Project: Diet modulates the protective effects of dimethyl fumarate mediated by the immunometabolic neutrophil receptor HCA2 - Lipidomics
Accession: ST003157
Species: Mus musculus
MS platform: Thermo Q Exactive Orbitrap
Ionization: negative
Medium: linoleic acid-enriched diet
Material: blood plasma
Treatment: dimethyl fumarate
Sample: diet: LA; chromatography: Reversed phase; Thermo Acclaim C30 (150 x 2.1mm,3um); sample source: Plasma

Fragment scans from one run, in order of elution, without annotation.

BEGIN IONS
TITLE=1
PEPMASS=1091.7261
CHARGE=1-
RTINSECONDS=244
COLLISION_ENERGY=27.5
224.071 8
283.264 87
508.341 100
END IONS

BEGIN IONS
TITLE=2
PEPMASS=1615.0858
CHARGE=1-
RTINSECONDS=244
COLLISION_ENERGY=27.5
224.070 5
283.264 64
508.341 100
END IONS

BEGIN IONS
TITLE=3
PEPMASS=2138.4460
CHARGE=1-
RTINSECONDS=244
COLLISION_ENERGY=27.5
224.070 3
283.264 58
284.268 6
508.341 100
509.344 11
END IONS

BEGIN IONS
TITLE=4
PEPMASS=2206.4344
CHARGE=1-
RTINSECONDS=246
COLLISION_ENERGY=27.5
283.264 82
371.807 21
508.340 100
509.339 24
560.980 22
673.972 21
906.441 22
1568.517 28
1634.599 25
1908.594 28
END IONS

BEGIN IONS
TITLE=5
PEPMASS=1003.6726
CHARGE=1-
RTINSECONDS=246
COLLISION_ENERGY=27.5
196.039 10
283.265 100
480.310 49
END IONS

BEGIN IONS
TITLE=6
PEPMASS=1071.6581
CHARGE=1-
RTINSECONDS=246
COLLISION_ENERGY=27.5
91.977 50
125.944 7
182.841 9
209.770 7
283.265 86
480.310 100
483.495 9
712.871 10
745.414 10
784.999 9
END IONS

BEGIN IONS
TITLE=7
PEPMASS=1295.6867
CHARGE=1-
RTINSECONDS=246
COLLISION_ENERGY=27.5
91.977 23
112.987 100
116.836 8
149.921 8
408.834 9
518.830 9
933.404 9
1002.583 10
1108.668 10
END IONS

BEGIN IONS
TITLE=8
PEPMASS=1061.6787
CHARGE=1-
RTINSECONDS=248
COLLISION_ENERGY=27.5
91.973 100
91.979 49
145.071 18
283.264 99
480.312 25
538.316 32
1008.183 24
END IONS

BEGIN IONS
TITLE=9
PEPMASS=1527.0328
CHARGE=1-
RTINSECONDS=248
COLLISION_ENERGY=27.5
176.430 19
283.265 100
297.083 19
480.311 97
505.375 19
879.887 21
942.123 23
END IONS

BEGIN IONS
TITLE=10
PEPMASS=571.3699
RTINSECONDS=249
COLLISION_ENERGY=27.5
73.099 14
91.972 20
91.977 27
92.874 15
278.273 15
283.265 34
284.268 100
285.272 43
286.275 31
511.351 36
END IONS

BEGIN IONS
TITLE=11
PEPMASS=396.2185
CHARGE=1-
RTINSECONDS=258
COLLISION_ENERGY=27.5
62.083 1
64.088 1
72.931 1
91.973 1
91.978 1
106.892 1
303.333 1
380.186 1
396.218 100
END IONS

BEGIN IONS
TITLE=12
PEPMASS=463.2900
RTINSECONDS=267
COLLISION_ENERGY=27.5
50.919 2
91.974 7
96.961 20
129.104 3
200.996 3
240.033 3
245.199 4
463.289 100
END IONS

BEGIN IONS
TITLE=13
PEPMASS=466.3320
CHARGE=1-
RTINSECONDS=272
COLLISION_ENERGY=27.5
54.992 4
84.097 5
91.976 12
104.925 4
108.139 5
140.013 10
216.970 6
405.277 8
462.541 5
466.330 100
END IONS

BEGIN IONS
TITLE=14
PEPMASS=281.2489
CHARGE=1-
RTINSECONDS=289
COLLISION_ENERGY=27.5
79.891 1
160.730 1
237.311 1
281.249 100
END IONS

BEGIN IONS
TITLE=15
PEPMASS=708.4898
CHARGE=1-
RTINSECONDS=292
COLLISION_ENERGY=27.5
57.001 3
91.975 11
124.835 4
708.488 100
END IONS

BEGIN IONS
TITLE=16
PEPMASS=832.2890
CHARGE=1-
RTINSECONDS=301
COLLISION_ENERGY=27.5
91.973 41
179.985 12
206.161 13
260.901 13
300.005 54
322.660 11
343.995 100
379.915 12
394.394 17
695.943 15
END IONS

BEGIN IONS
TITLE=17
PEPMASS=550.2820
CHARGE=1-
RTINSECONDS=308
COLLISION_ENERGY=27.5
61.988 5
91.973 3
96.961 7
465.305 100
550.281 22
END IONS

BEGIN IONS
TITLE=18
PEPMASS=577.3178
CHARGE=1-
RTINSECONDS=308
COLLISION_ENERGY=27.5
91.977 5
96.961 6
465.305 100
577.319 5
END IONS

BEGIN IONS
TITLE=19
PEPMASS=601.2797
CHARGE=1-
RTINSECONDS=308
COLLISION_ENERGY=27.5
91.071 3
91.974 15
172.026 4
465.237 5
465.304 100
END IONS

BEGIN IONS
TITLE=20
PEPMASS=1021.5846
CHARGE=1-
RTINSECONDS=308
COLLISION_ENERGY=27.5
91.973 15
92.110 8
200.250 7
357.098 8
359.291 8
465.304 100
499.925 8
882.669 10
912.055 8
953.596 72
END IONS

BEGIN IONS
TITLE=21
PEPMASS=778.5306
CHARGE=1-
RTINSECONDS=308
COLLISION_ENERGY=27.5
84.934 13
91.976 61
353.911 14
649.833 16
711.642 17
778.532 100
END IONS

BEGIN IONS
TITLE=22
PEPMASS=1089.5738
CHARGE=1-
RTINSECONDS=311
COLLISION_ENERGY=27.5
91.974 100
174.146 34
213.858 32
238.995 32
315.858 33
465.304 91
755.227 34
953.605 41
1055.735 39
1077.448 41
END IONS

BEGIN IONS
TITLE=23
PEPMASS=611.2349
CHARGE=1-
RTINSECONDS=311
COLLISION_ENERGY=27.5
91.972 29
91.977 100
92.048 28
119.040 25
185.119 27
465.304 80
496.463 33
581.269 33
END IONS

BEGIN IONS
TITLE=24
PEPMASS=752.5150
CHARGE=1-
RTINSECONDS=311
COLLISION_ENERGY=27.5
91.973 19
91.979 10
601.221 7
752.513 100
END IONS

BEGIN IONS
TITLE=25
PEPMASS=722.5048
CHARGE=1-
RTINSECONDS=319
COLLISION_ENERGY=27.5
52.947 11
71.888 12
91.973 23
91.978 24
155.018 12
403.675 15
619.527 17
722.509 100
END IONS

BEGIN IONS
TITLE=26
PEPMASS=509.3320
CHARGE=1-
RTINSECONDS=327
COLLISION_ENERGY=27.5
70.992 7
79.958 14
91.974 21
126.112 6
140.013 27
154.965 6
284.268 9
392.739 7
492.319 9
509.329 100
END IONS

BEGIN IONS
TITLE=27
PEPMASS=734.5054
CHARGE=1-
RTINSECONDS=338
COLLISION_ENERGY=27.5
58.334 6
60.793 6
86.550 6
91.973 15
102.759 6
152.592 8
158.430 6
233.760 7
391.590 8
734.506 100
END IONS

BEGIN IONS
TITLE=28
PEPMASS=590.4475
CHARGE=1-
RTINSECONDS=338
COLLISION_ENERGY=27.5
91.974 7
164.089 3
350.239 11
365.343 7
590.447 100
END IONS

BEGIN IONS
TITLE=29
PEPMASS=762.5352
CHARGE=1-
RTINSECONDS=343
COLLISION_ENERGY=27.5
91.973 5
110.038 1
131.058 2
359.438 2
619.148 2
756.363 2
762.535 100
END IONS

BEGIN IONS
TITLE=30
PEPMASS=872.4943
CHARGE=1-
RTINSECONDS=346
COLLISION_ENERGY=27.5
91.977 11
736.520 100
736.653 5
810.232 4
850.505 3
END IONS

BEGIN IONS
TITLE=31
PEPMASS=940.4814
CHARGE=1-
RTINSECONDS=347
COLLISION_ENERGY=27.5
91.974 9
736.520 100
736.654 4
END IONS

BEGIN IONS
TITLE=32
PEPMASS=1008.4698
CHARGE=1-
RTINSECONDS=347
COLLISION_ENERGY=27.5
91.972 8
91.978 7
112.987 4
736.520 100
END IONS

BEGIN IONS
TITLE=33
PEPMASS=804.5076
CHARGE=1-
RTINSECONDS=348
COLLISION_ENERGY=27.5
91.977 4
736.520 100
END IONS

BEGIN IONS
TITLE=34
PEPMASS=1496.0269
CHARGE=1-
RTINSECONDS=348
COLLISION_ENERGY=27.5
184.132 5
736.396 7
736.521 100
791.155 5
874.198 5
1081.184 5
1219.408 4
END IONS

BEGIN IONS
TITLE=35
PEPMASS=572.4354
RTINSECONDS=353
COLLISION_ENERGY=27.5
91.973 14
253.250 7
418.884 8
572.437 100
END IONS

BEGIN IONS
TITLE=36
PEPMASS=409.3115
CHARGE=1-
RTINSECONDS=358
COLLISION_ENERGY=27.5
91.977 4
105.077 3
183.059 2
325.404 3
409.311 100
END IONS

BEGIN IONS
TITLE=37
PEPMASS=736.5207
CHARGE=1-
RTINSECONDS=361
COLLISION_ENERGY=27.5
60.002 3
67.986 3
83.000 4
90.108 3
91.975 22
98.052 3
107.043 3
157.158 4
303.235 5
736.520 100
END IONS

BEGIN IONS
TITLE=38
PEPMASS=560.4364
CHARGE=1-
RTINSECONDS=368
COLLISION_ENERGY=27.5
91.976 2
173.127 1
427.924 1
531.655 1
560.436 100
END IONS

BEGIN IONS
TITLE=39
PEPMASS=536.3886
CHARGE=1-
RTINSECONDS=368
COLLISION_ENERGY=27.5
74.993 3
78.959 25
91.972 7
91.978 8
119.162 3
140.013 89
307.806 4
322.164 4
331.185 4
536.387 100
END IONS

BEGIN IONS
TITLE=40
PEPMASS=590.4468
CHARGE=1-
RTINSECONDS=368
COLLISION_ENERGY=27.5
53.041 2
54.928 2
87.001 2
91.973 4
91.978 4
128.858 2
327.671 2
365.340 5
431.979 3
590.447 100
END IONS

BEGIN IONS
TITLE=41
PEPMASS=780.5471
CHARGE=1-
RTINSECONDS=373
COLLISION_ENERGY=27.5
91.972 13
91.977 17
205.972 7
384.416 7
425.747 8
694.212 8
780.548 100
END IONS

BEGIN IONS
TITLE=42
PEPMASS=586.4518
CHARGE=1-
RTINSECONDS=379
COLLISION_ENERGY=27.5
91.976 11
93.980 4
211.863 4
233.271 4
294.847 4
431.116 5
586.451 100
END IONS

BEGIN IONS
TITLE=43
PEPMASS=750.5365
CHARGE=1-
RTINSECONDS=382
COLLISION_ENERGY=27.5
89.025 3
91.974 7
91.979 3
150.150 2
161.027 2
177.978 2
513.676 2
586.576 2
699.438 3
750.536 100
END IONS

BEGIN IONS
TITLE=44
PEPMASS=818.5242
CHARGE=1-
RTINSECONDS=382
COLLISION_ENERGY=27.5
91.972 39
91.978 28
112.987 28
113.086 18
255.235 20
295.228 33
537.840 17
750.535 100
768.364 20
815.695 20
END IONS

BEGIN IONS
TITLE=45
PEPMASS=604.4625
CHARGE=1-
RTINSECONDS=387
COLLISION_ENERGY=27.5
91.972 7
91.977 14
246.780 4
350.237 10
604.463 100
END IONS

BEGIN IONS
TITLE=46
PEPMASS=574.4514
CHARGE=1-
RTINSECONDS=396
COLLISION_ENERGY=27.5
63.831 5
91.974 1
574.452 100
END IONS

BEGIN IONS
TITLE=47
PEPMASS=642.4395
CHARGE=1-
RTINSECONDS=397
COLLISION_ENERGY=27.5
52.418 4
57.222 5
62.765 4
79.215 4
91.973 12
105.147 4
132.382 4
175.475 5
202.526 5
574.452 100
END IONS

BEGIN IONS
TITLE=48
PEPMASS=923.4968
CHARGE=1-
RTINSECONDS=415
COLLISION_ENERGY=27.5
91.974 13
112.987 100
180.974 11
882.662 4
910.315 4
END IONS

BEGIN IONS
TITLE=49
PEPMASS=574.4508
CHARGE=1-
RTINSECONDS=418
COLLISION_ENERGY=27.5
62.012 1
79.108 1
91.973 3
91.979 3
310.349 1
475.861 1
574.451 100
END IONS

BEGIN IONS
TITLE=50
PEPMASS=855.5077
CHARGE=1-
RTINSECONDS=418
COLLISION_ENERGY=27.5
91.976 13
112.987 100
137.942 4
170.189 4
241.013 8
659.512 9
END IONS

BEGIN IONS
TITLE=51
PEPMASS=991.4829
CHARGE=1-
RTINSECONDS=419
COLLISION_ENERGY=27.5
91.972 13
91.978 23
112.987 100
133.084 7
180.975 17
248.960 14
253.224 9
274.985 8
609.877 8
921.165 9
END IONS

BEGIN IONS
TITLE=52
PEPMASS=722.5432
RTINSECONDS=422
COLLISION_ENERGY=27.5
168.044 6
199.171 75
227.202 100
255.233 41
452.276 4
662.473 8
END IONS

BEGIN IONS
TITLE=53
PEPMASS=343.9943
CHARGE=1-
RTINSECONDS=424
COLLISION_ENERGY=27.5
91.972 17
91.977 34
103.921 28
104.929 17
227.985 19
244.014 14
245.996 20
256.016 47
300.005 100
343.995 72
END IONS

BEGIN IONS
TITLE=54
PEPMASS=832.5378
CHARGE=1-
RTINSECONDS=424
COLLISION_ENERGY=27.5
84.954 5
91.977 10
764.552 100
END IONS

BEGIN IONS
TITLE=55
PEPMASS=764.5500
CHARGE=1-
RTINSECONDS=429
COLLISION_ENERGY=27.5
84.949 2
84.954 5
91.977 3
122.015 1
259.244 1
303.233 8
357.130 1
545.990 1
613.301 1
764.551 100
END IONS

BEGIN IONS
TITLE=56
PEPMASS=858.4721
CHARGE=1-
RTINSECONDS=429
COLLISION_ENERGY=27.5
64.095 29
91.972 55
91.978 87
112.987 100
507.575 37
540.641 29
760.854 41
786.435 35
END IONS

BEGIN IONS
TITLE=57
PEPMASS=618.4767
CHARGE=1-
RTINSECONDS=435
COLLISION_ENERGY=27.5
91.976 21
98.969 7
149.049 6
247.267 7
346.239 8
364.252 12
393.375 7
618.479 100
END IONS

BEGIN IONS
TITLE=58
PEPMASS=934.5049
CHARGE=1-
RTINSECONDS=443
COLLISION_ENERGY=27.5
91.893 14
91.973 49
112.987 100
215.856 14
218.141 15
226.028 15
296.782 15
393.739 15
456.686 19
665.870 18
END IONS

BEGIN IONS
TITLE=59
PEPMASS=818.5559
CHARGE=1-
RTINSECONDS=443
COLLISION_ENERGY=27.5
89.025 11
91.973 33
91.978 19
131.855 11
255.233 23
271.228 100
279.233 51
295.228 17
350.904 13
598.237 12
END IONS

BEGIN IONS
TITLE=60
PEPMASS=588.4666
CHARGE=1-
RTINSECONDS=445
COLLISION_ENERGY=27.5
65.388 5
91.976 1
588.467 100
END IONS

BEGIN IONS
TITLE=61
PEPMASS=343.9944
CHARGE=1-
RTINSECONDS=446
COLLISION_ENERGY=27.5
53.011 14
91.971 18
91.977 57
103.921 30
104.929 18
181.152 20
216.102 18
256.016 39
300.005 100
343.996 52
END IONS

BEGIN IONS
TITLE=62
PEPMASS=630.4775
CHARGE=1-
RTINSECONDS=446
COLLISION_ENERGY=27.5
86.037 11
91.975 39
364.253 100
630.477 26
END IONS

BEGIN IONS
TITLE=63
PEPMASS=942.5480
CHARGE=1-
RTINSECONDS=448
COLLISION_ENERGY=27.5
85.098 9
91.974 44
99.106 8
112.987 100
165.877 8
179.964 10
248.833 10
365.850 8
381.431 9
683.459 9
END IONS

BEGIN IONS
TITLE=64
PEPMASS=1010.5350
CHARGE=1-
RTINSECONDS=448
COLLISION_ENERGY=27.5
71.094 9
91.973 44
91.979 27
102.948 12
112.987 100
581.200 15
686.241 15
END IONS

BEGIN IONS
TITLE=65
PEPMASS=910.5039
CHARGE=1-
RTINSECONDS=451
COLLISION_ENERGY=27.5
91.978 10
112.987 100
180.974 8
204.053 6
214.053 5
324.720 5
591.170 5
792.940 5
815.737 5
881.422 5
END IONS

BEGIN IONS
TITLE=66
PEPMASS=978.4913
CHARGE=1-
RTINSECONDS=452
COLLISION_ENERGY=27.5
91.971 8
91.978 28
112.987 100
180.974 5
239.145 5
259.222 5
304.141 5
354.847 5
520.788 5
521.714 6
END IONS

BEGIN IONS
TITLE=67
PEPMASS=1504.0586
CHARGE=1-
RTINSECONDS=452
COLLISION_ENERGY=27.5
223.478 11
227.203 35
279.233 100
287.353 11
311.538 10
332.451 12
474.557 11
617.163 12
714.514 20
891.777 17
END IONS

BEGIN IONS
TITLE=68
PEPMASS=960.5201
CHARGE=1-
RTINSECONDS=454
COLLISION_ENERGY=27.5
91.972 20
91.978 39
112.987 100
123.903 19
166.157 14
422.885 17
675.315 15
END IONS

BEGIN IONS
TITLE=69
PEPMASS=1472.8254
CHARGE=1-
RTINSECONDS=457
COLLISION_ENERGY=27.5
161.900 42
278.108 43
306.082 86
385.102 40
1006.385 45
1116.654 44
1165.739 60
1274.424 48
1441.805 50
1472.831 100
END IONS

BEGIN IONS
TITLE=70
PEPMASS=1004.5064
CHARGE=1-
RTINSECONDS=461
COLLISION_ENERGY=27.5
91.977 15
112.987 100
115.157 10
158.852 8
180.974 14
228.941 8
782.420 10
951.477 10
END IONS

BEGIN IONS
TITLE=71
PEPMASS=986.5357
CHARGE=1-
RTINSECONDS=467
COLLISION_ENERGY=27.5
81.099 4
88.921 4
91.978 9
104.038 4
112.987 100
180.974 4
381.690 5
621.044 4
670.051 5
931.996 4
END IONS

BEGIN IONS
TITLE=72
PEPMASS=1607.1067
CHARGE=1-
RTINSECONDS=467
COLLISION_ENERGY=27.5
253.218 22
279.233 100
303.234 48
489.858 16
513.523 20
740.524 20
942.467 21
950.181 23
951.208 24
1135.572 25
END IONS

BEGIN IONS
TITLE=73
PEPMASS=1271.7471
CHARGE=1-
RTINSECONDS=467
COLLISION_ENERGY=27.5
91.977 100
145.168 19
381.988 22
465.717 20
496.895 22
549.401 22
721.920 19
751.975 21
814.439 24
905.771 21
END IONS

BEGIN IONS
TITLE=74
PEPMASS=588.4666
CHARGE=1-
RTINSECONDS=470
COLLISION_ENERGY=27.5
91.976 37
307.259 9
409.458 9
588.467 100
END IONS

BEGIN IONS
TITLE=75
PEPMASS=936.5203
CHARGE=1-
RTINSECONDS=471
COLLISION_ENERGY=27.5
70.035 10
91.974 41
96.985 12
112.987 100
156.849 12
216.831 14
456.664 12
513.430 13
670.318 16
END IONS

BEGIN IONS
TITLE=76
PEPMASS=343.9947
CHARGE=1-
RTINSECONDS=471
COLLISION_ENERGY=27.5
91.977 31
136.087 19
157.799 21
256.015 38
300.005 100
335.359 20
343.996 73
END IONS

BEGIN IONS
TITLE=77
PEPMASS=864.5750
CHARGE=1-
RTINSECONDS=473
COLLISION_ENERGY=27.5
91.978 100
138.121 28
221.261 28
303.233 67
676.734 29
704.186 31
END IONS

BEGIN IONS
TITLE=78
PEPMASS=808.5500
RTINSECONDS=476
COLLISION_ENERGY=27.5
78.960 26
91.975 94
92.935 21
241.013 55
253.218 57
255.234 59
283.242 38
327.234 100
327.365 23
392.229 27
END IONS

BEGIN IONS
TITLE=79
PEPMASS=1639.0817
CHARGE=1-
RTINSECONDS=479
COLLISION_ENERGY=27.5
241.013 37
255.235 46
288.651 13
303.232 60
341.778 13
391.228 25
406.600 12
520.233 12
857.519 100
858.531 82
END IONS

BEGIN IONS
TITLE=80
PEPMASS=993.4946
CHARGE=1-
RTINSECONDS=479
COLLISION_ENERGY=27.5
91.975 54
241.013 27
255.234 29
303.232 42
391.226 13
394.652 12
522.164 14
795.060 12
821.878 12
857.519 100
END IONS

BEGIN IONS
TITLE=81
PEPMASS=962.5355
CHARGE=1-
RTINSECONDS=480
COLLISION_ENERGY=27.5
66.909 4
91.973 31
91.980 9
112.987 100
177.045 5
237.262 5
486.224 6
END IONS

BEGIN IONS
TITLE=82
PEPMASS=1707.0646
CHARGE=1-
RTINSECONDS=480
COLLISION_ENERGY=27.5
241.013 29
255.235 33
303.233 32
391.226 19
406.458 14
429.092 15
553.281 17
580.913 17
857.518 100
960.052 18
END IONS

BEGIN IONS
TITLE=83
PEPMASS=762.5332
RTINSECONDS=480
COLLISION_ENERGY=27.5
91.975 28
227.203 29
241.218 58
253.218 100
267.234 63
279.233 43
303.232 18
316.388 10
689.698 12
END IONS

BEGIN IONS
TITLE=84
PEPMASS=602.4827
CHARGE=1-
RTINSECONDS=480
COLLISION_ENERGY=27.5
59.950 2
66.942 3
66.945 6
91.976 15
184.900 3
305.078 3
310.343 3
392.896 3
602.483 100
END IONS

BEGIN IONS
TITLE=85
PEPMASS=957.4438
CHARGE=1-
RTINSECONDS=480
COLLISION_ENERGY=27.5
91.977 100
98.039 18
300.257 18
390.168 22
642.259 19
915.703 19
END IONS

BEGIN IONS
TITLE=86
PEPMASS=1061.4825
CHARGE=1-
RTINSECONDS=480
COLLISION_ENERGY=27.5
91.971 32
91.977 94
184.919 21
194.240 22
255.235 20
330.982 21
520.962 20
857.518 100
915.772 23
985.058 24
END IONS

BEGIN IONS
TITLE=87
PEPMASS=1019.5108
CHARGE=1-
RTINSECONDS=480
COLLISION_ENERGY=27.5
91.972 50
91.978 56
241.013 38
275.036 17
281.249 55
303.233 65
626.765 18
883.536 100
END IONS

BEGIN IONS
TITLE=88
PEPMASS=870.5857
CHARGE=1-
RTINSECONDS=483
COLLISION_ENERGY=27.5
89.025 100
91.973 63
91.979 26
221.224 18
279.235 26
292.252 14
343.731 16
END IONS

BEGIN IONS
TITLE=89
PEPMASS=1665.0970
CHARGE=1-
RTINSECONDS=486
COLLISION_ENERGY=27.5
241.013 22
303.234 18
428.260 18
431.387 19
794.364 19
883.538 100
1088.503 26
1097.882 26
1109.045 21
1430.473 21
END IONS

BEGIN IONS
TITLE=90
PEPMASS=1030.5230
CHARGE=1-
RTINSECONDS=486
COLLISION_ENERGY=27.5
91.971 14
91.978 31
112.987 100
180.973 13
260.187 7
343.671 9
575.692 8
1019.511 8
END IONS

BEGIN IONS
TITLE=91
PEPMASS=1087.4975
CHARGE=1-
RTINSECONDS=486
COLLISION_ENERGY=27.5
91.973 54
91.979 26
168.867 16
241.013 21
281.248 30
303.234 28
883.534 100
END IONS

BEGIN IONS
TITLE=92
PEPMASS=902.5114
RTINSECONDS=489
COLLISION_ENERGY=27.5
91.976 37
241.012 22
255.235 20
279.234 20
280.237 18
303.233 19
304.237 21
305.244 17
392.233 16
834.521 100
END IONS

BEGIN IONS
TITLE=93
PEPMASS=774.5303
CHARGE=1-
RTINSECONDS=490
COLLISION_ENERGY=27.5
89.025 48
91.976 45
227.202 34
251.203 14
255.234 20
279.234 100
413.799 11
543.162 12
END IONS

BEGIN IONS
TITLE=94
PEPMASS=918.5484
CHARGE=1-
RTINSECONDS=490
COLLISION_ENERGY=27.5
91.973 46
91.979 25
112.987 100
285.986 15
393.406 16
475.225 16
735.524 17
END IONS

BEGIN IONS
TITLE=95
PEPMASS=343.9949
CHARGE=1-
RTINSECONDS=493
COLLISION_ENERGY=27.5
53.979 13
91.974 81
113.061 15
203.214 19
227.983 19
256.016 42
300.005 100
306.825 17
327.883 23
343.995 54
END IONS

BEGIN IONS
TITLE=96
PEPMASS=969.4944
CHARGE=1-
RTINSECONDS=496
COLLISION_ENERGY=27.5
91.972 46
91.978 100
209.020 32
211.027 31
510.447 34
833.518 50
END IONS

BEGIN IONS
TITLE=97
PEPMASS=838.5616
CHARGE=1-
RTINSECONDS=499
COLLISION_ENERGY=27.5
91.974 20
267.233 47
291.160 5
294.800 5
303.233 100
387.298 6
422.255 5
452.928 5
492.307 7
528.430 5
END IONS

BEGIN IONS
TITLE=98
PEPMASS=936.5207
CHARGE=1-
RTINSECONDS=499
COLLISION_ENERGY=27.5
76.071 6
89.030 6
91.973 21
91.978 11
112.987 100
156.957 5
END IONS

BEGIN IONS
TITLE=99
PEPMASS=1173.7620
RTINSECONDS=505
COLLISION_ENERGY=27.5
84.986 9
91.972 28
91.979 25
196.961 10
257.154 10
379.227 10
915.808 12
1173.763 100
END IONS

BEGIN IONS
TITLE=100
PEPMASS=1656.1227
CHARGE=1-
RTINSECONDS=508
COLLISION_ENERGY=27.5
255.233 82
256.237 15
283.243 40
284.247 9
327.233 100
328.237 26
480.311 21
481.314 7
790.542 38
791.546 28
END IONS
